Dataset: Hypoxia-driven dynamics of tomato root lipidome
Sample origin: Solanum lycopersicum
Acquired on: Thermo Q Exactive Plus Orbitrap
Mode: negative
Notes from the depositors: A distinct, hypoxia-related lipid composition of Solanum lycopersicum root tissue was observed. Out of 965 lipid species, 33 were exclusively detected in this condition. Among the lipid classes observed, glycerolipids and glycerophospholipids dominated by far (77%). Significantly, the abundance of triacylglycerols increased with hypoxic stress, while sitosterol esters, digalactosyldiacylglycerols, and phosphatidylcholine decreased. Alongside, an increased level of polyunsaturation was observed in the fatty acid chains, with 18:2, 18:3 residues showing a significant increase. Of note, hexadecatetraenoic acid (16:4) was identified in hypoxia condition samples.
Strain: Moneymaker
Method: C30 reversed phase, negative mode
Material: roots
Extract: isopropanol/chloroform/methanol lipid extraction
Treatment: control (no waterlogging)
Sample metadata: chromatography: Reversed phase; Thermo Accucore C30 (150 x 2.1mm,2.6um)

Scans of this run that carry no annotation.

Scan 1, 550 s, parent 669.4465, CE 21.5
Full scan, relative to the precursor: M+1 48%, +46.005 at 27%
163.0325: 100, 669.4471: 3

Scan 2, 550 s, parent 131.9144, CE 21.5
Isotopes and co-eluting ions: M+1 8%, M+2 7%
99.9244: 6, 100.9322: 5, 115.9194: 100

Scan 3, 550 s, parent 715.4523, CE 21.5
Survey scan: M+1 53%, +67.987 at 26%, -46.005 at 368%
115.9195: 3, 158.9745: 6, 163.0325: 100, 341.7308: 2, 669.4505: 11

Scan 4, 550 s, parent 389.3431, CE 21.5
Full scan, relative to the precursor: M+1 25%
71.0196: 11, 71.0232: 2, 96.9218: 2, 113.0454: 2, 126.8618: 2, 303.2698: 4, 310.1835: 2, 339.6563: 3, 389.3430: 100

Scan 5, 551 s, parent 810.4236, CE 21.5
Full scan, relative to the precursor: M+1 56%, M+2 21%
90.0492: 5, 163.0331: 3, 165.9780: 39, 338.2257: 8, 370.2151: 12, 394.3900: 3, 443.8139: 3, 474.3030: 3, 575.1801: 3, 643.4346: 6, 810.4219: 100

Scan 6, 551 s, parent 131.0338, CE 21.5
57.9337: 3, 85.0647: 4, 87.0437: 12, 98.9375: 6, 99.9243: 25, 113.9249: 100, 122.0072: 3, 131.0342: 5

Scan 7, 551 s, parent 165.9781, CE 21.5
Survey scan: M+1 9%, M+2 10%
57.9745: 1, 134.0056: 1, 165.9781: 100

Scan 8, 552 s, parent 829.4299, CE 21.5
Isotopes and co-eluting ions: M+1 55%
100.9321: 19, 115.9194: 56, 158.9745: 100, 163.0323: 2

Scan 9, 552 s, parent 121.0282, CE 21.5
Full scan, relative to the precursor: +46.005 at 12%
51.2575: 3, 51.3727: 3, 52.1234: 3, 70.4670: 22, 97.2684: 5, 121.0282: 100

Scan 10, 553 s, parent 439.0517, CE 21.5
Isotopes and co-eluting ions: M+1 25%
65.0165: 2, 68.9941: 7, 112.9843: 80, 119.1178: 3, 162.0253: 5, 163.0329: 5, 226.1186: 3, 325.0589: 100, 325.0977: 4, 364.0635: 3

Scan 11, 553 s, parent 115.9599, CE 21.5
70.5071: 13, 99.9244: 100

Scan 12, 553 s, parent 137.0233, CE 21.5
93.0331: 94, 108.0204: 8, 137.0234: 100

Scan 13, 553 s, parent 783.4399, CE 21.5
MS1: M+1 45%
68.9942: 16, 112.9843: 100, 165.9782: 2

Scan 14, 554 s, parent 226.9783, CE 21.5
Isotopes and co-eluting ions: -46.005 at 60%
68.9941: 6, 81.0988: 4, 112.9842: 100

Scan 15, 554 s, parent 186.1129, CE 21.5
125.0959: 54, 142.0947: 5, 142.8968: 22, 158.8921: 29, 186.1127: 100

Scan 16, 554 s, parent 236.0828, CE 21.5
91.9300: 16, 103.9189: 35, 123.9454: 9, 124.9689: 8, 174.0090: 19, 176.0237: 58, 178.0399: 100, 236.0832: 21

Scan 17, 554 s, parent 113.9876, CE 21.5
68.9942: 100, 69.9976: 99, 97.9299: 64, 113.9876: 23

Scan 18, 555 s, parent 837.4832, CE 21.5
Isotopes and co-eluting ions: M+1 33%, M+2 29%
71.0141: 2, 71.0183: 1, 93.0503: 1, 93.0565: 6, 158.9735: 1, 163.0326: 5, 269.0367: 1, 559.2594: 1, 571.0520: 1, 837.4824: 100

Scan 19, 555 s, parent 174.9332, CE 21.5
99.9245: 5, 116.9193: 3, 117.9274: 3, 118.9649: 4, 146.9601: 100, 158.8899: 4

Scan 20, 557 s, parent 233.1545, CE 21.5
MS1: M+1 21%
63.0243: 1, 83.0487: 2, 96.0885: 1, 144.0315: 1, 163.0318: 1, 163.9214: 1, 188.9414: 1, 233.1543: 100

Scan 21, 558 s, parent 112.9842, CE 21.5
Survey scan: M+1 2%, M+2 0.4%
68.9943: 100, 112.9843: 10

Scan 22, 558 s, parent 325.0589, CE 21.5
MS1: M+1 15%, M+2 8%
71.0524: 1, 161.0168: 1, 162.0247: 29, 163.0325: 15, 325.0588: 100

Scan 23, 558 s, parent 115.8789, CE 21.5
99.9243: 100, 115.8775: 6

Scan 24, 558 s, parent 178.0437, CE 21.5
68.9232: 36, 68.9274: 98, 72.8900: 4, 84.9892: 7, 134.8740: 14, 134.9865: 8, 145.0394: 5, 146.0470: 10, 161.8885: 8, 162.0246: 62, 162.8884: 7, 178.0435: 100

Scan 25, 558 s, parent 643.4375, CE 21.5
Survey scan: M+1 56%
70.0364: 16, 100.9319: 3, 115.9192: 5, 117.8539: 2, 150.8616: 2, 158.9745: 14, 163.0325: 21, 209.0220: 2, 464.8433: 2, 643.4367: 100

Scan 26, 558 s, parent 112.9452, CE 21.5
68.9942: 100

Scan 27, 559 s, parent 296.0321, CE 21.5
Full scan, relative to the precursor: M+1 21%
67.9899: 2, 151.9081: 2, 196.1624: 2, 265.1493: 2, 268.8988: 2, 279.0230: 2, 296.0322: 100

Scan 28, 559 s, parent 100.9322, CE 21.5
70.8769: 1, 70.8812: 1, 100.9321: 100

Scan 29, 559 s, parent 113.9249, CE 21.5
52.9895: 1, 68.9942: 20, 69.9976: 18, 97.9298: 13, 113.9249: 100

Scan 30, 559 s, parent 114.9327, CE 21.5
68.9943: 8, 97.9300: 8, 99.9243: 84, 114.9328: 100

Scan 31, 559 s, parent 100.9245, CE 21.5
99.9244: 27, 100.8976: 1, 100.9247: 23, 100.9322: 100

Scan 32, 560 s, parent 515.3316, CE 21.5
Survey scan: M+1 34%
111.8919: 3, 142.8483: 2, 162.0247: 7, 163.0325: 61, 198.1666: 3, 245.0751: 30, 248.1030: 3, 273.0688: 3, 353.9868: 3, 434.7420: 3, 487.3374: 12, 497.3191: 10, 508.7826: 3, 515.3305: 100

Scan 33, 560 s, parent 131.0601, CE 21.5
85.0645: 7, 87.0435: 12, 95.8648: 2, 98.9378: 5, 99.9245: 24, 113.9249: 91, 131.0603: 100

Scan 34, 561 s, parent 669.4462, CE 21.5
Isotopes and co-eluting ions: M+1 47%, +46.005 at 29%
163.0325: 100, 669.4481: 3

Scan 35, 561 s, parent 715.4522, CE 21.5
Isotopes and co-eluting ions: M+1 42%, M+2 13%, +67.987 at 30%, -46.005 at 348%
115.9192: 2, 158.9739: 5, 163.0325: 100, 669.4458: 12

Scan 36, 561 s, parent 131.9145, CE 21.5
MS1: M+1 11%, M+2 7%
70.9865: 2, 99.9244: 6, 100.9322: 6, 115.9193: 100

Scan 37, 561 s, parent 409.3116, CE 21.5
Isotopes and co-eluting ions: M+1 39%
163.0324: 3, 345.1943: 1, 409.3112: 100

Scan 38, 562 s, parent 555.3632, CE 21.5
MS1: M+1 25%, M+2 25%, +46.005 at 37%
84.9450: 3, 146.1563: 2, 147.0557: 6, 163.0324: 27, 225.1499: 3, 239.2015: 3, 240.8292: 3, 243.1606: 3, 255.2329: 4, 317.1974: 3, 333.6789: 2, 439.4928: 3, 527.3665: 11, 555.3624: 100

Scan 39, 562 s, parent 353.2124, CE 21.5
54.0787: 3, 69.0957: 67, 72.0888: 3, 176.0026: 3, 189.0869: 3, 353.2122: 100

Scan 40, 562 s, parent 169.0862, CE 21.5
71.0486: 12, 97.0642: 9, 116.0405: 9, 125.0599: 24, 125.0958: 100, 169.0861: 41

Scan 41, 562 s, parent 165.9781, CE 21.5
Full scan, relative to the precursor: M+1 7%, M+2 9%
57.9744: 1, 134.0058: 1, 165.9781: 100

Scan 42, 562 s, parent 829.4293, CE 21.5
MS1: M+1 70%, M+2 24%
100.9321: 18, 115.9194: 50, 158.9744: 100

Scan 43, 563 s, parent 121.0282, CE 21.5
70.9486: 15, 94.0284: 4, 121.0281: 100

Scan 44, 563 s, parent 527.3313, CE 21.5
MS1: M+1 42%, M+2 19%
162.0245: 6, 163.0325: 100, 253.0824: 3, 255.2336: 4, 271.0901: 13

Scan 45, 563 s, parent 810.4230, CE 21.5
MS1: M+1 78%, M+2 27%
80.9126: 5, 165.9779: 60, 210.0129: 6, 244.0539: 6, 285.7775: 7, 287.2042: 6, 338.2255: 9, 370.2146: 12, 810.4194: 100

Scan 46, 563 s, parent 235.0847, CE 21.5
74.1090: 27, 90.9321: 60, 101.8950: 36, 103.9188: 42, 106.9271: 54, 119.0186: 36, 142.8238: 31, 145.0157: 84, 146.9585: 100

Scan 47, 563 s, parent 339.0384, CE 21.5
68.9745: 31, 68.9787: 76, 103.1290: 3, 104.9421: 4, 163.0323: 6, 163.1125: 17, 176.0043: 34, 177.0121: 14, 194.9667: 4, 248.8255: 46, 309.0989: 5, 339.0385: 100

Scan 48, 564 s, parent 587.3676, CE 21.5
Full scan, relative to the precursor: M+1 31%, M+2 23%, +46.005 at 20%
117.8706: 1, 129.9672: 1, 162.0257: 2, 163.0324: 14, 193.1107: 1, 246.1084: 2, 288.9702: 1, 359.0647: 1, 470.1378: 2, 486.8245: 2, 502.9918: 2, 527.3991: 2, 587.3679: 100

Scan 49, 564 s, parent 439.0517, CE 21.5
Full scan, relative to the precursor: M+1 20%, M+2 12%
68.9941: 10, 112.9842: 73, 162.0245: 4, 270.8264: 2, 287.9384: 2, 291.7539: 2, 304.1632: 2, 325.0588: 100

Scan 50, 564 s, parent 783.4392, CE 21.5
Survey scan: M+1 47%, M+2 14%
68.9942: 14, 112.9842: 100

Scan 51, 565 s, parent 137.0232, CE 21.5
87.9653: 6, 93.0331: 100, 137.0234: 71

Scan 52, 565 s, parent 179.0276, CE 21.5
84.9891: 9, 115.9191: 5, 134.8739: 11, 134.9866: 12, 135.0441: 4, 146.0475: 14, 162.0244: 6, 162.8880: 10, 179.0276: 100

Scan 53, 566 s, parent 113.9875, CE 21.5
57.0331: 3, 59.0486: 3, 68.9942: 100, 69.9976: 84, 97.9299: 61, 113.9875: 21

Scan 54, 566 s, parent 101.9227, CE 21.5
99.9243: 100, 101.9227: 60

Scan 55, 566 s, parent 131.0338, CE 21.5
85.0645: 6, 87.0439: 11, 98.9377: 8, 99.9244: 30, 105.9377: 3, 113.0238: 2, 113.9249: 100, 131.0334: 4

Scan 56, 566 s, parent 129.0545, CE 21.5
51.0675: 25, 85.0281: 54, 99.9242: 100, 129.0548: 30

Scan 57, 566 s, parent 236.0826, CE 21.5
91.9298: 30, 101.1224: 9, 103.9192: 20, 107.9244: 11, 135.9928: 13, 146.9376: 15, 153.8115: 11, 174.0090: 20, 176.0242: 88, 178.0401: 100, 190.9285: 19, 194.0330: 9, 236.0849: 17

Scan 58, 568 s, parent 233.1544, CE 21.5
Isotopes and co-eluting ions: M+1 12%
170.2065: 1, 188.9423: 1, 233.1543: 100

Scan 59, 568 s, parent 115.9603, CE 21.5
99.9244: 100, 115.9605: 5

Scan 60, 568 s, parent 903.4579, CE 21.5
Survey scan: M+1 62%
100.9323: 21, 115.9194: 58, 116.9281: 3, 158.9745: 100, 163.0323: 7, 614.6858: 3

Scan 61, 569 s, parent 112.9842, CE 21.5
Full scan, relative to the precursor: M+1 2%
68.9943: 100, 112.9843: 10

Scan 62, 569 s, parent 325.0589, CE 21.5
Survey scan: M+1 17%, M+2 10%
161.0167: 1, 162.0247: 28, 163.0325: 15, 325.0588: 100

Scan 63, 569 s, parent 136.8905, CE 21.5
53.0138: 2, 93.0331: 26, 108.0205: 3, 136.8905: 100

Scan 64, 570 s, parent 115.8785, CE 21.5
99.9243: 100

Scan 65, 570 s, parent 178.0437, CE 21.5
59.0123: 5, 70.8976: 22, 84.9893: 6, 106.9277: 4, 134.1199: 5, 134.8741: 9, 134.9863: 11, 161.8877: 10, 162.0247: 74, 162.8879: 9, 174.0085: 8, 178.0434: 100

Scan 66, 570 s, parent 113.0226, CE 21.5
68.9942: 100

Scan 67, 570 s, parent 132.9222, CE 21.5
100.9322: 9, 115.9194: 100, 116.9195: 4, 132.9222: 17

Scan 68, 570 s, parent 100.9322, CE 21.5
70.8762: 1, 70.8804: 1, 100.9322: 100

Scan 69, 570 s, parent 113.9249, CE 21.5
59.0486: 1, 68.9943: 23, 69.9977: 21, 97.9299: 11, 105.1272: 1, 113.9249: 100

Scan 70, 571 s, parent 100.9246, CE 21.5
83.9292: 3, 100.9247: 100

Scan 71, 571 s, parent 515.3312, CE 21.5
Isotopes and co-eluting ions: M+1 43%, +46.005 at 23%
147.0550: 4, 162.0249: 8, 163.0326: 64, 211.0869: 2, 245.0752: 29, 273.0704: 2, 487.3376: 16, 497.3214: 9, 515.3314: 100

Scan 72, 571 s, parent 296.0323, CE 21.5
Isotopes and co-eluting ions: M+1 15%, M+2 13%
143.9170: 2, 276.1380: 2, 296.0321: 100

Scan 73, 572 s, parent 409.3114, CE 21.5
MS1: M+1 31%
409.1981: 1, 409.3112: 100, 409.4016: 1, 409.4241: 1

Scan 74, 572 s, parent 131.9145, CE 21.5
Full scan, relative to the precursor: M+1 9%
70.9852: 3, 99.9244: 7, 100.9323: 6, 115.9194: 100

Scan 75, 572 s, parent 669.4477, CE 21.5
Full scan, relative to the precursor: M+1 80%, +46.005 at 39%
163.0325: 100, 669.4559: 11

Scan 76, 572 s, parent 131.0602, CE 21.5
72.9833: 2, 85.0643: 5, 87.0438: 11, 98.9382: 3, 99.9243: 23, 112.9442: 2, 113.9248: 73, 131.0604: 100

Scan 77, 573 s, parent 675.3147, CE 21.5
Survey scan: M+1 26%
53.9423: 4, 100.9320: 17, 115.9194: 41, 158.9745: 100, 163.0338: 10, 195.8756: 4, 289.1183: 5, 392.3242: 4

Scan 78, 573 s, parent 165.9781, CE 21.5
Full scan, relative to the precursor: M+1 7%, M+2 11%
57.9744: 1, 134.0058: 1, 165.9780: 100

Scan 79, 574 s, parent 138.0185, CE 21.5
94.0362: 3, 108.0203: 9, 111.0071: 3, 138.0184: 100

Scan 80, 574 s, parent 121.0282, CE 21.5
68.0209: 3, 94.0286: 5, 121.0281: 100

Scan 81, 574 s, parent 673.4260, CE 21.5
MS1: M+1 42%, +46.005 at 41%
70.9482: 10, 147.0555: 3, 156.9796: 3, 163.0327: 25, 199.2229: 2, 283.2645: 3, 287.1226: 14, 305.1355: 2, 333.1278: 4, 389.1543: 14, 407.1644: 12, 630.0128: 2, 656.7207: 2, 673.4254: 100

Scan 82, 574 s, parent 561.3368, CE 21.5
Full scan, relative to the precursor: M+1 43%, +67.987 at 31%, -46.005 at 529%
129.9169: 16, 138.0474: 15, 163.0319: 28, 237.0717: 18, 248.8309: 17, 458.3464: 17, 515.3320: 100

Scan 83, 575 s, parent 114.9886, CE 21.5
68.9943: 8, 70.9880: 3, 97.9299: 9, 99.9243: 100

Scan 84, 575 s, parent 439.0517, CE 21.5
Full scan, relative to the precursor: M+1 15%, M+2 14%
68.9942: 8, 112.9842: 82, 117.8508: 2, 162.0249: 4, 163.0322: 3, 272.0756: 3, 276.7841: 3, 286.8373: 2, 325.0589: 100, 325.0977: 5

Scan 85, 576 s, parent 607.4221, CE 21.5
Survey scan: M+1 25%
97.2643: 100, 97.2699: 60, 100.7137: 44, 105.2275: 44, 145.4314: 39, 219.4827: 61, 408.6680: 58

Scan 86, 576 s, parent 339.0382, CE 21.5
71.0166: 24, 71.0198: 5, 88.9953: 4, 163.1114: 27, 176.0044: 30, 177.0120: 15, 177.1240: 5, 248.8257: 55, 339.0382: 100

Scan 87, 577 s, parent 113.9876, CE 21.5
68.9943: 100, 69.9976: 95, 93.9792: 3, 97.9299: 55, 113.9874: 18

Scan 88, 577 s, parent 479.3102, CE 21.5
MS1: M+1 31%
165.0286: 1, 225.1458: 1, 252.9207: 1, 408.8131: 1, 479.3104: 100

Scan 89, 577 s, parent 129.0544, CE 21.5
84.9373: 29, 84.9836: 44, 85.0279: 48, 99.9241: 100, 129.0542: 25

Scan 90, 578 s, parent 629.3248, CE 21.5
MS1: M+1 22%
68.9941: 11, 73.9565: 3, 112.9842: 100, 115.9195: 7, 144.9227: 7, 148.8574: 3, 158.9150: 4, 163.0333: 4, 163.0999: 3

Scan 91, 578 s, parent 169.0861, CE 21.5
86.0717: 9, 97.0647: 11, 125.0592: 15, 125.0957: 100, 169.0867: 52
